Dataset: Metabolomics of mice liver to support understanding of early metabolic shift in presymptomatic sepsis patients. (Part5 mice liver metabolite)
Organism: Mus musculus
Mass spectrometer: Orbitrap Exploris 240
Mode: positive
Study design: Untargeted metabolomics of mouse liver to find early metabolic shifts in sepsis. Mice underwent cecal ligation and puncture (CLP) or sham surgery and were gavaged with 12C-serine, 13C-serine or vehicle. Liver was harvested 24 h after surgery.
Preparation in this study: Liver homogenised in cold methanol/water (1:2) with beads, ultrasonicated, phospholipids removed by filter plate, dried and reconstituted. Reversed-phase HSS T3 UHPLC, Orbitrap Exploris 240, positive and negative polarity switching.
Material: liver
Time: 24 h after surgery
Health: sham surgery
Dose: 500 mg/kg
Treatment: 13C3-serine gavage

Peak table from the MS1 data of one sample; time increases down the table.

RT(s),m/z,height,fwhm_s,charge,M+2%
760,672.526,2.1e5,12,1,-
763,628.499,3.1e5,12,1,-
766,584.473,3.8e5,12,1,-
767,829.554,1.1e5,62,-,-
768,285.221,1.2e5,7,-,-
768,540.447,4.5e5,13,1,-
772,828.552,1.6e5,68,-,-
772,496.421,4.9e5,12,1,-
774,471.795,1.7e5,7,-,-
775,282.279,1.1e6,7,1,-
775,304.261,3.1e5,6,-,-
776,452.395,3.6e5,13,1,-
776,809.579,2.2e5,81,-,-
776,408.368,1.3e5,9,-,-
777,672.525,1.3e5,7,-,-
778,332.860,1.0e5,222,-,-
780,374.307,4.5e5,7,-,-
780,628.500,1.7e5,6,-,-
780,97.076,1.1e6,3,1,-
780,257.248,1.7e5,7,-,-
780,431.209,1.1e5,5,-,-
780,565.855,9.6e4,22,-,-
781,388.323,2.3e5,5,-,-
781,357.280,1.8e5,7,-,-
781,393.278,1.4e5,8,-,-
781,373.311,1.4e5,6,-,-
781,691.530,1.1e5,3,-,-
781,271.263,9.8e4,5,-,-
782,362.326,1.1e6,6,1,-
782,239.237,7.0e5,7,1,-
782,379.262,2.4e5,7,-,-
782,375.311,1.2e5,6,-,-
782,270.279,1.5e5,13,-,-
782,89.620,1.4e5,69,-,-
782,760.583,1.0e5,24,-,-
783,584.473,2.2e5,6,1,-
786,148.977,1.1e5,10,-,-
787,540.447,2.3e5,7,1,-
788,485.811,1.0e6,4,-,-
788,503.821,5.5e5,3,-,-
788,471.796,3.1e5,3,-,-
788,507.793,2.6e5,3,-,-
788,470.812,2.0e5,5,-,-
788,672.526,1.5e5,10,-,-
790,496.421,2.9e5,7,1,-
793,452.395,2.1e5,7,-,-
793,503.822,6.5e5,3,-,-
793,507.793,3.4e5,4,-,-
793,471.796,3.3e5,3,-,-
793,521.773,2.8e5,5,-,-
793,628.499,2.0e5,10,-,-
793,557.348,1.0e5,29,-,-
794,810.585,1.4e5,4,-,-
797,584.473,2.7e5,10,1,-
798,540.447,3.0e5,11,-,-
801,497.424,9.5e4,8,-,-
801,469.295,9.4e4,32,-,-
802,541.451,9.8e4,9,-,-
803,485.811,1.1e6,3,-,-
803,503.822,4.9e5,3,-,-
803,346.274,4.2e5,6,1,-
803,471.796,3.1e5,3,-,-
803,507.794,3.0e5,3,-,-
803,496.421,2.9e5,10,-,-
804,612.468,1.1e5,14,-,-
805,452.395,2.3e5,12,-,-
805,87.077,2.4e5,25,-,-
807,587.867,9.8e4,5,-,-
809,84.044,1.0e5,88,-,-
810,568.442,1.1e5,14,-,-
811,408.368,1.3e5,12,-,-
812,427.391,1.7e5,7,-,-
814,87.077,2.2e5,36,-,-
814,303.289,1.7e5,10,-,-
815,524.416,1.2e5,14,-,-
819,507.793,8.4e5,3,-,-
819,521.773,7.2e5,3,-,-
819,481.818,4.0e5,3,-,-
819,491.309,1.0e5,25,-,-
819,521.829,1.0e5,20,-,-
819,287.149,9.7e4,89,-,-
819,517.778,9.4e4,86,-,-
822,672.525,1.5e5,5,-,-
822,477.301,9.2e4,14,-,-
824,366.373,2.5e5,29,-,-
824,340.394,1.3e5,21,-,-
827,628.499,1.6e5,7,1,-
828,379.282,9.9e4,8,-,-
828,281.246,1.3e5,9,-,-
830,584.473,2.3e5,7,1,-
831,87.085,1.7e5,6,-,-
834,540.447,2.5e5,8,1,-
835,308.295,9.3e4,7,-,-
839,496.421,2.9e5,8,-,-
842,452.395,2.6e5,8,1,-
844,408.368,2.2e5,8,-,-
845,303.289,2.6e5,7,-,-
845,632.277,2.4e5,43,1,-
846,471.796,9.6e5,5,-,-
846,507.793,6.2e5,3,-,-
846,470.812,6.2e5,4,-,-
846,521.773,5.3e5,3,-,-
846,294.920,4.1e5,3,-,-
846,649.303,3.4e5,45,1,-
846,502.838,9.9e4,6,-,-
847,518.369,1.1e5,9,-,-
847,364.342,1.4e5,8,-,-
847,347.316,1.4e5,7,-,-
851,654.259,5.4e5,47,1,-
851,297.279,1.6e5,11,-,-
853,85.101,9.3e4,14,-,-
859,670.233,2.2e5,45,-,-
863,87.084,2.1e5,14,-,-
866,144.983,9.5e4,40,-,-
866,543.842,9.4e4,7,-,-
869,369.384,9.2e4,12,-,-
870,356.279,1.8e5,7,-,-
871,609.380,1.1e5,53,-,-
874,535.335,1.0e5,53,-,-
876,334.308,1.1e5,17,-,-
886,367.282,1.2e5,7,-,-
890,412.378,2.6e5,8,1,-
890,760.462,9.3e4,7,-,-
895,628.194,2.5e5,7,-,-
897,87.077,2.1e5,28,-,-
